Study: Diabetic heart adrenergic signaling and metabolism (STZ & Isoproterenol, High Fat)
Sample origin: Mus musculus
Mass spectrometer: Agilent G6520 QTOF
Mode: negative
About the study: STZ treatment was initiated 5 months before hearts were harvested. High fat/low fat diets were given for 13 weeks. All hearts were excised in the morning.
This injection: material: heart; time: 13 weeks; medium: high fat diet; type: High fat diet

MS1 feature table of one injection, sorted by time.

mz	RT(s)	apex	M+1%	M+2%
806.500	465	1.2e3	-	-
258.907	465	1.1e3	-	-
860.493	465	8.4e2	-	-
227.128	465	8.3e2	-	-
852.558	466	1.7e3	-	-
597.503	466	1.7e3	-	-
130.053	467	2.2e3	-	-
657.549	467	1.1e3	-	-
407.139	467	1.0e3	-	-
764.486	468	2.3e3	-	-
271.081	468	1.2e3	-	-
247.033	468	9.0e2	-	-
253.204	468	8.7e2	-	-
830.529	469	1.3e3	-	-
871.547	469	1.3e3	-	-
886.505	469	1.1e3	-	-
745.466	469	1.0e3	-	-
538.486	469	9.5e2	-	-
154.936	470	1.6e3	-	-
635.182	471	1.3e3	-	-
803.530	471	8.8e2	-	-
750.497	472	2.9e3	-	-
726.515	472	1.4e3	-	-
805.451	474	2.2e3	-	-
668.548	475	1.3e3	-	-
514.261	475	8.8e2	46	-
941.458	475	8.7e2	-	-
596.500	476	3.9e3	-	-
248.958	476	9.6e2	-	-
832.527	476	9.0e2	-	-
885.506	477	3.4e3	-	-
807.456	477	1.5e3	-	-
176.034	477	1.4e3	-	-
721.470	477	1.3e3	54	-
147.038	477	1.2e3	-	-
821.513	478	1.2e3	-	-
122.959	478	1.1e3	-	-
797.502	479	2.6e3	-	-
147.041	479	1.2e3	-	-
769.472	480	1.4e3	-	-
830.506	480	1.3e3	-	-
886.511	480	1.1e3	-	-
846.521	480	9.6e2	-	-
870.539	481	4.0e3	-	-
211.069	481	1.3e3	-	-
539.115	482	2.7e3	36	53
896.552	482	1.4e3	-	-
600.211	482	1.0e3	52	-
484.101	482	9.7e2	-	-
171.092	482	8.6e2	-	-
289.043	483	1.0e3	-	-
243.164	484	2.5e3	-	-
871.538	484	1.7e3	-	-
798.506	485	1.4e3	57	-
116.954	485	1.2e3	-	-
329.220	486	2.9e3	31	-
909.517	486	1.3e3	-	-
407.137	486	9.9e2	-	-
386.903	486	8.9e2	-	-
477.935	487	9.3e2	-	-
421.206	489	2.0e3	-	-
284.252	489	1.3e3	-	-
622.518	489	1.1e3	-	-
865.542	489	1.1e3	-	-
913.513	489	8.9e2	-	-
580.945	490	1.6e3	-	-
180.021	490	1.4e3	-	-
330.948	490	1.4e3	-	-
628.516	490	1.1e3	-	-
211.066	490	9.7e2	-	-
236.078	490	8.7e2	-	-
1030.493	490	8.6e2	-	-
328.946	491	2.8e3	-	-
711.957	491	1.9e3	30	30
475.937	491	1.7e3	-	-
429.107	491	9.2e2	-	-
727.940	491	8.5e2	-	-
599.474	492	2.7e3	-	-
600.471	492	2.6e3	44	-
881.535	492	2.2e3	52	-
410.108	492	1.6e3	-	-
794.517	492	9.4e2	-	-
562.495	493	2.8e3	39	-
907.549	493	1.9e3	60	-
873.505	493	1.6e3	-	-
292.970	493	1.1e3	-	-
858.958	493	1.0e3	-	-
965.965	494	1.8e3	-	-
433.955	494	1.5e3	-	-
775.139	494	1.4e3	-	-
466.104	494	1.4e3	-	-
830.969	494	1.1e3	-	-
635.188	494	1.1e3	-	-
390.152	494	1.1e3	-	-
931.549	494	1.1e3	-	-
558.965	495	2.2e3	-	-
836.974	495	1.6e3	30	35
406.138	495	1.3e3	-	-
689.985	495	1.3e3	-	-
1086.998	495	9.8e2	-	-
222.014	495	9.3e2	-	-
940.004	496	2.4e3	-	-
1104.557	497	8.7e2	66	46
286.963	498	4.2e3	-	-
814.994	498	4.0e3	25	-
808.985	498	1.9e3	-	-
237.078	499	3.3e3	18	-
872.503	499	3.1e3	-	-
192.054	499	2.1e3	-	-
128.023	499	1.6e3	-	-
942.004	499	1.0e3	-	-
284.253	499	8.8e2	-	-
807.960	500	1.5e3	-	-
341.068	500	1.2e3	-	-
874.494	500	9.7e2	-	-
423.076	501	4.1e3	-	-
629.154	501	3.0e3	47	-
816.991	501	1.5e3	-	-
1190.031	501	1.4e3	-	-
787.006	503	1.8e3	24	-
202.096	503	1.5e3	-	-
896.558	503	1.0e3	-	-
937.970	503	9.4e2	-	-
288.960	504	9.8e2	-	-
536.984	505	2.6e3	-	-
933.565	505	1.5e3	-	-
912.017	505	1.2e3	37	-
397.002	505	1.1e3	-	-
253.202	505	1.1e3	-	-
958.195	505	8.4e2	-	-
882.543	505	8.3e2	-	-
422.079	506	1.0e3	-	-
285.087	507	9.5e2	-	-
252.006	508	1.2e3	-	-
888.493	508	1.2e3	55	-
210.030	510	9.7e2	-	-
210.033	511	1.3e3	-	-
1128.076	511	1.1e3	-	-
899.528	511	1.1e3	-	-
1023.986	512	4.4e3	-	-
649.019	512	9.7e2	-	-
525.004	513	1.2e3	-	-
960.579	513	1.1e3	-	-
934.569	513	9.6e2	-	-
1025.023	514	1.8e3	-	-
754.048	514	1.0e3	-	-
375.021	515	2.2e3	-	-
898.518	515	1.3e3	-	-
1150.068	515	1.0e3	-	-
172.087	516	1.0e3	-	-
1189.090	517	2.0e3	-	-
1003.069	517	1.7e3	-	-
628.037	518	1.6e3	-	-
1061.581	519	4.2e3	-	-
1150.060	519	1.3e3	38	-
1062.580	520	4.8e3	-	-
1188.092	520	4.0e3	-	-
1002.071	520	1.9e3	-	-
879.059	520	1.5e3	-	-
1064.080	520	1.1e3	87	-
1001.883	520	1.1e3	-	-
1124.588	521	3.7e3	103	-
1159.962	521	1.0e3	-	-
999.889	521	1.0e3	-	-
1063.581	523	2.6e3	-	-
1137.566	523	1.3e3	74	-
1074.073	523	1.2e3	110	-
1135.078	524	3.6e3	69	-
1073.572	524	2.1e3	60	-
1199.083	525	3.3e3	-	-
1062.082	525	2.7e3	-	-
1024.055	525	2.0e3	-	-
1190.059	526	1.3e3	37	-
899.043	527	2.9e3	-	-
1198.084	528	3.0e3	179	-
503.025	528	2.8e3	-	-
376.016	528	2.8e3	-	-
1063.081	528	2.5e3	-	-
1136.577	528	2.3e3	96	-
1149.064	528	1.6e3	-	-
1197.584	529	4.6e3	118	-
1136.076	529	3.9e3	-	-
1084.575	529	1.4e3	-	-
898.513	529	1.1e3	-	-
914.511	529	1.1e3	-	-
121.022	530	1.2e3	-	-
774.032	531	3.3e3	-	-
1072.572	531	1.8e3	73	-
896.547	532	1.1e3	-	-
1146.565	533	1.1e3	103	-
887.490	534	2.2e3	-	-
525.006	534	1.4e3	-	-
586.197	534	1.1e3	-	-
900.039	535	2.4e3	-	-
1082.577	535	2.1e3	78	-
74.019	535	1.0e3	-	-
919.027	536	3.6e3	-	-
775.029	536	3.1e3	-	-
461.188	536	2.8e3	30	-
395.083	536	1.2e3	-	-
